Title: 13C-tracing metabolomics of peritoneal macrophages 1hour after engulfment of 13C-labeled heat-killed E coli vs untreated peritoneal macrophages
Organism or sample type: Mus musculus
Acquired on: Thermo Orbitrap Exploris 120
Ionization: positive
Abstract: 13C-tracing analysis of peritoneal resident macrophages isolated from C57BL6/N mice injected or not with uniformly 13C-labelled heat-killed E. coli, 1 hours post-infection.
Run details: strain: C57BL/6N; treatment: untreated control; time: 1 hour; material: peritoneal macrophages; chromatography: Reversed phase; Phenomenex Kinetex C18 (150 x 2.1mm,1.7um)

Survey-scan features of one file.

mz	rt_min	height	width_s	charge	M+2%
158.037	0.75	7.8e4	4	-	-
330.073	0.79	1.2e5	3	-	-
150.058	0.80	7.6e4	3	-	-
307.083	0.80	7.2e4	3	-	-
126.972	0.80	1.1e5	16	-	-
83.038	0.80	1.1e5	6	-	-
215.016	0.80	9.3e4	2	-	-
371.020	0.80	8.1e4	15	-	-
82.537	0.81	1.1e6	7	-	-
81.521	0.81	9.8e5	6	-	-
182.081	0.81	2.1e5	7	1	-
268.104	0.81	1.2e5	2	-	-
128.951	0.83	8.6e4	57	-	-
142.966	0.84	7.2e4	15	-	-
173.980	0.84	6.9e4	14	-	-
190.988	0.85	2.1e5	15	-	-
82.537	0.85	1.2e6	5	-	-
86.097	0.85	2.0e5	10	-	-
132.102	0.86	1.4e6	11	1	-
108.518	0.86	8.3e4	61	-	-
138.122	0.87	9.6e4	11	-	-
170.982	0.87	9.5e4	15	-	-
214.004	0.88	8.3e4	16	-	-
110.020	0.89	5.5e5	14	-	-
83.038	0.89	1.2e5	4	-	-
81.521	0.90	1.2e6	6	-	-
176.013	0.91	1.1e5	13	-	-
100.510	0.92	6.4e5	61	-	-
83.038	0.93	1.1e5	4	-	-
89.507	0.93	1.0e6	12	-	-
81.521	0.93	1.1e6	2	-	-
101.509	0.94	1.0e5	56	-	-
82.537	0.97	1.2e6	2	-	-
81.521	0.98	1.2e6	3	-	-
203.139	1.00	7.3e4	8	-	-
89.507	1.00	1.2e6	6	-	-
232.980	1.00	9.7e4	8	-	-
82.537	1.02	1.3e6	5	-	-
173.078	1.02	1.7e5	11	-	-
110.020	1.02	6.5e5	6	-	-
